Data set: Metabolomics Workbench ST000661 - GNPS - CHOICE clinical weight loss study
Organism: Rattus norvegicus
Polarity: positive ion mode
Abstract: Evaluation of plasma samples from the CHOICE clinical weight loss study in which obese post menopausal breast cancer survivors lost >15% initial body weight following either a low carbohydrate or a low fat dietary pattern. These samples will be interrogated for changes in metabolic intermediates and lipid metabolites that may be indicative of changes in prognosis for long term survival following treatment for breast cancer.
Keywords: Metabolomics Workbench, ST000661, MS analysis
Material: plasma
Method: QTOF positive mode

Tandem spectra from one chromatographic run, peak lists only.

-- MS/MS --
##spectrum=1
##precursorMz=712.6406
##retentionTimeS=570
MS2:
[81.0692,2%];[343.2146,8%]
[344.2354,9%];[397.3859,6%]
[411.3500,2%];[439.3770,56%]
[467.4153,28%];[495.4156,27%]
[523.4703,3%];[551.5010,5%]
[579.5292,11%];[677.6250,3%]
[712.6421,100%]

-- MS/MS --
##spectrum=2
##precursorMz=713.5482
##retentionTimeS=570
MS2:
[163.1561,7%];[197.0795,59%]
[203.1831,11%];[367.3561,22%]
[369.3499,7%];[412.3620,16%]
[440.3818,8%];[440.4010,4%]
[552.4946,18%];[580.5375,9%]
[628.5014,10%];[713.5455,100%]

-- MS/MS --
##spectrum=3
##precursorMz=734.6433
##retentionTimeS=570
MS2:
[184.0726,18%];[261.2588,5%]
[305.2527,26%];[395.3654,74%]
[397.3841,100%];[413.3776,42%]
[557.1562,7%];[609.2591,4%]
[699.5967,17%];[717.6211,27%]
[734.6419,84%]

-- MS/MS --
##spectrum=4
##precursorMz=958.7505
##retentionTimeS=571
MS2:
[59.0648,4%];[339.2937,2%]
[371.1005,2%];[579.5319,2%]
[605.5518,11%];[623.5068,4%]
[637.4717,4%];[637.5178,2%]
[647.5068,29%];[675.5298,2%]
[881.5706,3%];[898.4964,1%]
[898.5556,3%];[941.7183,13%]
[958.7512,100%]

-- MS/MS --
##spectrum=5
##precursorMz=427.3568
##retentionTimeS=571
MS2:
[57.0723,4%];[81.0742,7%]
[83.0870,7%];[121.1025,4%]
[139.1118,2%];[146.8712,9%]
[165.0924,14%];[177.1043,18%]
[185.1163,56%];[191.1046,5%]
[217.0173,6%];[233.0117,35%]
[259.1686,3%];[427.3536,100%]

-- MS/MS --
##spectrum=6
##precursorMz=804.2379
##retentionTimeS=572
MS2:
[191.0012,4%];[207.0336,12%]
[223.0634,26%];[267.0064,8%]
[281.0515,53%];[297.0835,22%]
[341.0200,32%];[353.9391,4%]
[355.0705,100%];[371.1006,97%]
[393.0319,18%];[393.0552,9%]
[394.0449,15%];[415.0329,6%]
[429.0833,49%];[429.1168,7%]
[445.1189,38%];[489.0668,4%]
[503.1059,15%];[743.6217,12%]
[795.7380,3%];[804.2361,64%]

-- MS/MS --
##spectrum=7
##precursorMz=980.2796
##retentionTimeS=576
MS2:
[147.0659,1%];[207.0320,1%]
[221.0845,4%];[266.9982,1%]
[281.0515,8%];[295.1035,2%]
[341.0183,4%];[355.0703,9%]
[369.1225,1%];[415.0371,2%]
[429.0889,13%];[503.1077,11%]
[963.2537,2%];[977.1678,1%]
[980.2796,100%]

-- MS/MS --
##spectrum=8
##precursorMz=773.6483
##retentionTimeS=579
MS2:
[59.0636,90%];[59.0758,20%]
[517.4294,100%];[629.5289,88%]
[629.5527,22%]

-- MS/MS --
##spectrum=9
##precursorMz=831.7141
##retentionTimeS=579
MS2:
[59.0643,2%];[59.0680,2%]
[184.0759,9%];[300.1303,2%]
[415.3611,2%];[648.5049,2%]
[814.6781,1%];[831.7198,100%]

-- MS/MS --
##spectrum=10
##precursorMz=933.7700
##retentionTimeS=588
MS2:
[59.0635,3%];[59.0844,1%]
[599.4998,2%];[600.5027,1%]
[631.5747,2%];[649.5339,1%]
[848.6763,5%];[873.6898,2%]
[873.7516,1%];[875.6895,3%]
[879.7516,3%];[891.7100,3%]
[933.7631,100%]

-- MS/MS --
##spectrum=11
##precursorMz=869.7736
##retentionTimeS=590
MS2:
[243.2118,6%];[261.2228,7%]
[311.2580,6%];[337.2726,7%]
[338.2786,4%];[547.4708,6%]
[548.4761,9%];[570.4595,5%]
[571.4705,37%];[572.4758,64%]
[573.4877,46%];[574.4908,100%]
[575.5002,9%];[576.5046,13%]
[596.4689,11%];[597.4879,23%]
[598.4908,63%];[599.5052,7%]
[600.5075,18%];[834.7055,9%]
[852.7161,77%];[866.9703,5%]

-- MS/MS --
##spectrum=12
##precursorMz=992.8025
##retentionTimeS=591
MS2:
[203.1802,7%];[269.2273,6%]
[287.2369,5%];[311.2372,4%]
[361.2739,9%];[385.2731,12%]
[619.4678,5%];[645.4824,9%]
[647.5015,52%];[671.5032,100%]
[797.6638,4%];[798.6681,15%]
[923.7079,65%];[975.7343,22%]
[989.6132,3%];[989.6727,4%]

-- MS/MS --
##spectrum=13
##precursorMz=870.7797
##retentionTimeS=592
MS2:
[288.2398,8%];[519.4432,9%]
[521.4564,15%];[547.4725,34%]
[548.4750,87%];[549.4791,88%]
[571.4745,16%];[572.4747,33%]
[573.4811,44%];[574.4926,27%]
[575.4963,39%];[576.5059,33%]
[577.5098,41%];[596.4717,17%]
[597.4818,29%];[598.4908,10%]
[599.4962,16%];[601.5178,20%]
[624.5048,17%];[625.5088,24%]
[835.7048,9%];[853.7184,100%]

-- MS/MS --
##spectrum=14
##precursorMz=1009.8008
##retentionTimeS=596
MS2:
[623.5000,6%];[623.5280,4%]
[647.4894,5%];[673.5312,5%]
[924.7266,7%];[927.7278,4%]
[949.7267,100%];[951.7313,90%]
[1009.7990,40%]

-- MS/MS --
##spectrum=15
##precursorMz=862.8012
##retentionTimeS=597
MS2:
[236.2383,2%];[264.2700,16%]
[336.3304,2%];[473.3153,1%]
[551.5025,41%];[558.5620,20%]
[558.6348,2%];[569.4641,2%]
[575.5005,4%];[589.4838,4%]
[599.5083,2%];[603.5344,1%]
[845.7191,8%];[845.7422,2%]
[849.6974,24%];[849.7321,3%]
[860.0156,5%];[860.0549,1%]
[862.7949,100%]

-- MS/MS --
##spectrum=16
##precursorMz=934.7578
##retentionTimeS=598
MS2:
[313.2566,1%];[586.4947,2%]
[587.5056,1%];[588.5042,1%]
[599.4966,2%];[612.5132,2%]
[613.5092,3%];[623.5039,2%]
[624.4836,1%];[624.5197,2%]
[625.5157,1%];[630.5094,3%]
[630.5444,2%];[646.4919,2%]
[653.5098,1%];[849.6982,10%]
[876.7083,5%];[916.8300,2%]
[916.8495,4%];[917.7544,4%]
[927.7347,23%];[934.7630,100%]

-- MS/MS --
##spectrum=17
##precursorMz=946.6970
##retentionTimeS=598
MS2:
[203.1783,7%];[204.1832,5%]
[269.2254,6%];[270.2307,6%]
[287.2357,7%];[288.2400,5%]
[337.2741,14%];[338.2774,12%]
[339.2842,5%];[361.2732,3%]
[599.5037,7%];[623.5030,34%]
[624.5080,92%];[625.5112,100%]
[626.5262,5%];[627.5283,6%]
[647.5026,4%];[648.5073,10%]
[649.5148,25%];[929.7535,45%]
[943.7782,3%]

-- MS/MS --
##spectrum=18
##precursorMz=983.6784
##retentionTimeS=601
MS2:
[901.7262,57%];[925.7239,100%]

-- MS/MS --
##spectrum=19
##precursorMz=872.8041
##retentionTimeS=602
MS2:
[243.2103,6%];[244.2143,4%]
[261.2208,8%];[262.2242,7%]
[263.2345,4%];[313.2738,6%]
[314.2774,6%];[337.2733,6%]
[338.2777,6%];[573.4852,20%]
[574.4902,49%];[575.4976,83%]
[576.5063,94%];[577.5098,100%]
[597.4867,17%];[598.4913,55%]
[599.4942,70%];[600.5051,7%]
[601.5084,10%];[837.7216,12%]
[855.7347,77%];[869.9937,7%]

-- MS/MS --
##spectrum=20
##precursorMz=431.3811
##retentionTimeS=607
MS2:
[116.9692,28%];[134.9788,6%]
[165.0915,4%];[195.0360,84%]
[237.0831,100%];[431.3816,30%]

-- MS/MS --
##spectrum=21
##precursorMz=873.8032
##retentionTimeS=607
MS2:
[263.2352,5%];[288.2418,6%]
[549.4868,9%];[550.4917,18%]
[551.4931,32%];[552.4996,19%]
[561.4857,6%];[573.4866,21%]
[574.4924,58%];[575.5040,52%]
[575.5364,5%];[576.5052,100%]
[577.5168,13%];[578.5126,8%]
[599.4993,27%];[600.5044,50%]
[601.5197,24%];[602.5213,60%]
[604.5290,5%];[606.5497,7%]
[855.6906,5%];[856.7446,48%]

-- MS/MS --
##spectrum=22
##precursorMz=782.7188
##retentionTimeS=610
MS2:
[125.0013,2%];[184.0742,33%]
[260.1649,2%];[481.4212,2%]
[495.4424,7%];[509.4569,47%]
[509.4915,7%];[523.4741,35%]
[537.4873,37%];[551.5011,6%]
[565.5154,9%];[579.5334,3%]
[723.4964,3%];[747.6374,2%]
[780.0751,2%];[780.1894,2%]
[782.7250,100%]

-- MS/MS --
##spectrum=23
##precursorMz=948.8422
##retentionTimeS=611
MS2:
[203.1801,4%];[297.2576,3%]
[315.2693,6%];[337.2746,6%]
[339.2907,5%];[340.2936,4%]
[599.5047,70%];[600.5070,5%]
[601.5176,17%];[625.5194,11%]
[626.5236,30%];[627.5279,35%]
[649.5181,15%];[651.5355,100%]
[653.5517,3%];[913.7616,5%]
[931.7745,74%];[945.7956,5%]

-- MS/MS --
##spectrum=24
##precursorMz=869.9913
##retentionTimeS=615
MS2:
[261.2440,5%];[265.2653,15%]
[266.2737,20%];[317.2517,5%]
[525.4767,21%];[564.5286,29%]
[565.5026,7%];[575.5093,7%]
[580.5354,22%];[581.5436,15%]
[581.5674,29%];[582.5286,22%]
[587.5094,29%];[599.5057,37%]
[600.5125,22%];[626.5327,15%]
[811.5953,26%];[851.7645,27%]
[855.7831,27%];[856.7430,100%]
[856.7762,66%]

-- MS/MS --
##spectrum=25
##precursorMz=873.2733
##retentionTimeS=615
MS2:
[261.2215,4%];[263.2384,3%]
[313.2742,4%];[573.4882,24%]
[575.5034,100%];[576.5082,4%]
[577.5189,50%];[599.5034,88%]
[600.5059,3%];[601.5220,3%]
[837.7336,5%];[855.7435,35%]

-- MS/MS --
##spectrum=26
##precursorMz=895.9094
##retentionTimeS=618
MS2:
[269.2291,18%];[288.2376,22%]
[325.0971,36%];[537.4891,30%]
[574.4874,27%];[577.3713,57%]
[580.5283,49%];[590.5344,38%]
[599.4859,76%];[606.5679,18%]
[614.5253,18%];[802.6479,37%]
[810.5904,26%];[830.6661,84%]
[848.6769,22%];[860.7207,56%]
[877.6198,22%];[877.7242,33%]
[877.7625,84%];[878.7379,18%]
[892.8884,100%];[895.8981,24%]

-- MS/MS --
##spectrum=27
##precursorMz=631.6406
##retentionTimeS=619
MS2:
[250.2518,8%];[251.2577,8%]
[252.2687,6%];[253.2744,3%]
[262.2535,100%];[263.2573,75%]
[264.2690,50%];[265.2724,36%]
[280.2646,17%];[281.2676,10%]
[282.2786,7%];[283.2862,9%]
[601.6117,11%];[613.6124,50%]

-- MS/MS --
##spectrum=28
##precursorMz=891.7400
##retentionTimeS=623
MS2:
[121.1024,3%];[239.2356,9%]
[245.2262,4%];[247.2404,5%]
[263.2375,12%];[265.2523,12%]
[313.2742,8%];[319.2697,4%]
[339.2924,6%];[573.6782,4%]
[575.5019,100%];[577.3099,4%]
[577.5153,94%];[599.5964,3%]
[601.5164,100%];[603.5308,14%]
[629.5540,3%];[839.7566,5%]
[857.7599,10%];[874.7545,5%]
[874.7910,6%];[891.7430,67%]

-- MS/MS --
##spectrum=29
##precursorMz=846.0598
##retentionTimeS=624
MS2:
[250.2527,7%];[252.2673,6%]
[264.2693,100%];[265.2639,3%]
[282.2744,3%];[548.4829,4%]
[548.5143,7%];[551.5032,4%]
[563.4918,7%];[600.5938,11%]
[603.5532,9%];[743.6063,5%]
[785.6564,34%];[827.7032,13%]
[827.7640,11%]

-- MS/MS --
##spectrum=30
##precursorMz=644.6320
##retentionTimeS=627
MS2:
[262.2519,52%];[264.2677,4%]
[280.2637,7%];[290.2867,6%]
[601.5176,3%];[614.6260,2%]
[626.6383,5%];[644.6301,100%]

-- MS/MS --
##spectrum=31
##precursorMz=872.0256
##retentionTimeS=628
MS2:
[239.2391,9%];[327.2914,15%]
[561.4670,5%];[561.4915,18%]
[563.5032,98%];[565.5164,100%]
[566.5417,6%];[575.4984,87%]
[577.5045,6%];[577.5201,16%]
[589.5165,93%];[589.5443,14%]
[591.5316,34%];[599.4919,6%]
[601.4838,12%];[601.5155,29%]
[601.5364,17%];[603.4843,6%]
[603.5336,86%];[853.7260,5%]
[853.7585,31%];[853.7963,24%]

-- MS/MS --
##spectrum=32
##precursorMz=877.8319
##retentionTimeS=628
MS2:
[575.5001,15%];[576.5037,43%]
[577.5128,75%];[578.5193,100%]
[579.5257,60%];[580.5295,52%]
[581.5394,9%];[582.5457,6%]
[597.4775,6%];[601.5220,10%]
[602.5259,33%];[603.5272,78%]
[604.5334,84%];[605.5500,6%]
[719.5821,5%];[817.6621,6%]
[842.7662,5%];[859.7440,5%]
[860.7656,19%];[860.7938,5%]
[874.9929,8%];[875.0782,4%]

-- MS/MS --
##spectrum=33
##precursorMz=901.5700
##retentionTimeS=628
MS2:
[263.2391,5%];[552.5055,4%]
[575.5058,4%];[576.5131,4%]
[577.5219,9%];[578.5211,13%]
[599.5048,42%];[600.5090,49%]
[601.5206,56%];[602.5229,66%]
[603.5355,82%];[604.5392,100%]
[605.5511,7%];[606.5551,6%]
[627.5357,14%];[628.5355,15%]
[866.7755,10%];[883.7740,13%]
[884.7783,47%]

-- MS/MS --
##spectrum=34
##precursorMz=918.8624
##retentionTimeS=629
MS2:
[264.2692,15%];[392.3877,1%]
[614.5209,1%];[614.6238,20%]
[648.5025,1%];[828.6723,1%]
[858.7124,2%];[900.7627,2%]
[915.8460,2%];[918.8624,100%]

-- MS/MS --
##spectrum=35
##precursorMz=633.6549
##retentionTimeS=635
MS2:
[95.0843,4%];[252.2701,15%]
[253.2733,6%];[264.2691,100%]
[265.0009,4%];[265.2726,67%]
[282.2844,19%];[283.2848,17%]
[368.4059,3%];[369.3914,6%]
[592.3214,8%];[603.6209,24%]
[615.5956,4%];[615.6245,29%]

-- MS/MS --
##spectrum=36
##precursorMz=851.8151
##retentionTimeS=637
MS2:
[549.4882,3%];[550.4931,6%]
[551.5040,27%];[552.5076,52%]
[577.5187,46%];[578.5236,100%]
[580.5388,5%]

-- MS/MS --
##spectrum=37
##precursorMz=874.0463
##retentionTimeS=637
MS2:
[264.2417,8%];[265.2607,8%]
[552.5109,8%];[573.4860,15%]
[574.4897,35%];[575.5063,54%]
[575.5387,70%];[576.5059,50%]
[576.5350,97%];[577.5250,23%]
[591.5312,20%];[599.4976,71%]
[600.4929,35%];[600.5195,37%]
[601.5178,18%];[614.6221,12%]
[616.5331,12%];[617.6379,26%]
[856.7381,54%];[856.7734,21%]
[870.7584,100%];[870.8555,9%]

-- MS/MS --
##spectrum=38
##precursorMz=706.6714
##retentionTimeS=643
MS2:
[161.1304,3%];[383.3669,47%]
[384.3705,100%];[385.3742,68%]
[385.4188,3%];[689.6172,6%]

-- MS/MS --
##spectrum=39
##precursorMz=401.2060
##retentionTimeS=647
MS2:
[105.0722,37%];[121.1025,100%]
[145.1013,22%];[147.1219,66%]
[160.1190,92%];[161.1301,69%]

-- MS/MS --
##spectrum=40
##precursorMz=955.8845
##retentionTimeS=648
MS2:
[203.1796,5%];[269.2263,6%]
[287.2383,10%];[288.2423,6%]
[368.3220,3%];[599.4999,5%]
[600.5118,5%];[606.5580,6%]
[608.5656,4%];[625.5214,3%]
[626.5275,7%];[627.5344,8%]
[628.5389,15%];[632.5720,3%]
[633.5827,51%];[634.5868,100%]
[653.5546,10%];[654.5556,21%]
[655.5725,4%];[656.5651,8%]
[682.5842,6%];[938.8305,31%]

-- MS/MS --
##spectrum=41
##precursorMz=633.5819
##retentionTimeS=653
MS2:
[95.0868,1%];[109.1035,1%]
[252.2630,1%];[253.2775,3%]
[264.2675,22%];[265.2621,3%]
[265.2724,6%];[265.2928,1%]
[282.2792,6%];[283.2804,2%]
[369.3945,1%];[603.6345,4%]
[615.6288,11%];[633.5806,100%]

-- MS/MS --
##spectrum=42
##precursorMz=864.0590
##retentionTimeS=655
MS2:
[561.5264,16%];[562.5264,27%]
[563.5385,55%];[564.5424,100%]
[565.5563,29%];[566.5574,64%]
[589.5595,7%];[590.5615,18%]
[603.5380,12%];[604.5370,23%]
[846.7966,16%];[846.8239,5%]

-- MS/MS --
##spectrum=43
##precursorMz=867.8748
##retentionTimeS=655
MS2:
[579.5353,59%];[580.5386,100%]

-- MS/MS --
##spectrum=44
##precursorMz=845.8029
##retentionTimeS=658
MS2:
[195.0382,10%];[221.0431,4%]
[473.3320,10%];[541.5399,7%]
[541.5714,4%];[561.5198,17%]
[561.5594,5%];[563.5417,34%]
[565.5541,62%];[575.5112,3%]
[589.5538,20%];[603.5399,14%]
[721.4740,3%];[725.6186,5%]
[743.6307,11%];[761.6500,2%]
[785.6718,11%];[827.6754,4%]
[827.6977,2%];[827.7383,2%]
[845.7910,100%]

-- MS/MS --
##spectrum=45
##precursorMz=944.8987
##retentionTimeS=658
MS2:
[561.4879,13%];[573.4866,5%]
[575.5034,14%];[589.5181,5%]
[601.5189,69%];[603.5339,5%]
[617.5513,7%];[629.5499,6%]
[643.5681,4%];[645.5815,72%]
[647.5984,100%];[657.5793,5%]
[671.5960,15%];[673.6113,3%]
[685.6113,11%];[927.8384,16%]
[941.9013,3%]

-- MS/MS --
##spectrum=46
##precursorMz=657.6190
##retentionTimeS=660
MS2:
[282.0257,23%];[289.2699,94%]
[310.0468,12%];[369.3388,27%]
[370.3534,100%];[384.3649,14%]
[592.3786,51%];[622.4178,26%]
[640.4348,70%]

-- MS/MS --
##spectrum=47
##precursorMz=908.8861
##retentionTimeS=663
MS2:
[550.4930,3%];[577.5178,6%]
[578.5237,11%];[579.5289,25%]
[580.5379,4%];[581.5422,6%]
[605.5496,22%];[606.5545,54%]
[607.5622,100%];[608.5691,40%]
[609.5753,35%];[633.5817,8%]
[634.5842,13%];[635.5917,24%]
[637.6097,4%];[663.6181,4%]
[891.8408,4%]

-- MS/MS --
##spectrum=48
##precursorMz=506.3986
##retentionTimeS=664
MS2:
[144.0449,2%];[212.1094,13%]
[240.1029,57%];[401.9788,2%]
[506.3999,100%]

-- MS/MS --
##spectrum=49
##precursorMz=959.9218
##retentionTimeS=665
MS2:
[263.2366,3%];[575.5036,23%]
[576.5073,38%];[601.5201,29%]
[602.5232,46%];[603.5374,7%]
[604.5392,12%];[629.5531,4%]
[630.5553,7%];[631.5704,3%]
[632.5703,7%];[657.5842,5%]
[658.5858,13%];[659.5979,27%]
[660.6020,56%];[661.6136,48%]
[662.6172,100%];[685.6130,18%]
[686.6161,48%];[924.8479,4%]
[942.8575,25%];[956.8420,6%]

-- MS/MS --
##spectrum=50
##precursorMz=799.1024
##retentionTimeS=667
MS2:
[217.0183,57%];[411.0465,100%]
[587.0629,8%];[605.0717,33%]
[781.0699,4%];[799.1048,19%]

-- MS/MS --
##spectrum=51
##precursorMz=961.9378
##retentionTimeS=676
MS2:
[575.5040,9%];[576.5080,13%]
[577.5203,30%];[578.5231,43%]
[603.5361,17%];[604.5393,29%]
[605.5524,6%];[606.5552,10%]
[631.5676,5%];[632.5703,9%]
[633.5831,6%];[634.5866,10%]
[659.5986,10%];[660.6016,23%]
[661.6141,43%];[662.6173,100%]
[663.6325,13%];[664.6331,30%]
[687.6306,23%];[688.6333,66%]
[944.8740,9%];[958.8492,6%]

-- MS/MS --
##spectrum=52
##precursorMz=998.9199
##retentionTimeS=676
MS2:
[599.5053,13%];[601.5170,1%]
[627.5286,1%];[649.6167,1%]
[675.6319,1%];[699.6356,2%]
[701.6445,22%];[703.6578,1%]
[913.8217,1%];[963.8776,1%]
[981.8869,8%];[998.9120,100%]

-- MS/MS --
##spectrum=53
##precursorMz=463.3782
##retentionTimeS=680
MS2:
[123.1189,8%];[125.0626,14%]
[137.0599,14%];[167.0711,39%]
[189.1334,19%];[195.0347,13%]
[337.3461,23%];[403.3572,84%]
[445.3671,29%];[463.3735,100%]

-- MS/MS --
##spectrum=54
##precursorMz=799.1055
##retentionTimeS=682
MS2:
[217.0177,55%];[411.0469,100%]
[587.0605,6%];[605.0754,29%]
[799.1048,15%]

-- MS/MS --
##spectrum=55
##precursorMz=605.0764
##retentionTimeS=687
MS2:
[217.0184,100%];[411.0461,84%]
[587.0579,3%];[605.0728,12%]

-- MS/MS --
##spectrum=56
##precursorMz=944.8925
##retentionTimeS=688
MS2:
[559.5090,2%];[561.5197,3%]
[575.5009,4%];[589.5529,2%]
[603.5382,3%];[617.5844,3%]
[622.6183,2%];[629.5626,2%]
[643.5990,8%];[645.6138,9%]
[647.6335,44%];[659.5891,1%]
[671.6367,13%];[685.6132,2%]
[927.8690,8%];[927.9473,2%]
[941.7695,1%];[944.8803,100%]

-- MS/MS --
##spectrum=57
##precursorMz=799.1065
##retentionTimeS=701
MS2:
[217.0176,55%];[411.0464,100%]
[587.0610,8%];[605.0748,34%]
[799.1031,16%]

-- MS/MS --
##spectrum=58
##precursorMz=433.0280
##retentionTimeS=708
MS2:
[195.0351,3%];[217.0184,10%]
[239.0000,100%];[239.0895,4%]
[433.0290,33%]

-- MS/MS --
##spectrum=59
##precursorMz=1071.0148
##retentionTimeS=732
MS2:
[575.5040,9%];[603.5359,3%]
[657.5781,1%];[659.6012,1%]
[682.9506,1%];[685.6133,3%]
[687.6290,3%];[713.6406,1%]
[715.6639,1%];[769.7072,3%]
[771.7238,3%];[773.7354,19%]
[797.7393,10%];[876.9933,1%]
[1053.0056,1%];[1053.9805,3%]
[1071.0070,100%]

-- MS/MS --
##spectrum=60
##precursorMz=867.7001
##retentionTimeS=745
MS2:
[579.5365,73%];[580.5398,100%]

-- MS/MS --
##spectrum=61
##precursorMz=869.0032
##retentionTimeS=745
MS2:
[579.5363,39%];[580.5394,99%]
[581.5420,100%];[866.0620,3%]

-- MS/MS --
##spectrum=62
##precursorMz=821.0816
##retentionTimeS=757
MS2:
[217.0182,10%];[239.0002,58%]
[353.0432,4%];[393.0372,78%]
[433.0285,88%];[450.9792,9%]
[540.8893,5%];[609.0472,100%]
[626.9974,98%];[627.0562,63%]
[803.0703,78%];[821.0842,31%]

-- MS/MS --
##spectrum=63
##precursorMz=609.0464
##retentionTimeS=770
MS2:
[217.0173,15%];[393.0363,100%]
[609.0435,16%]
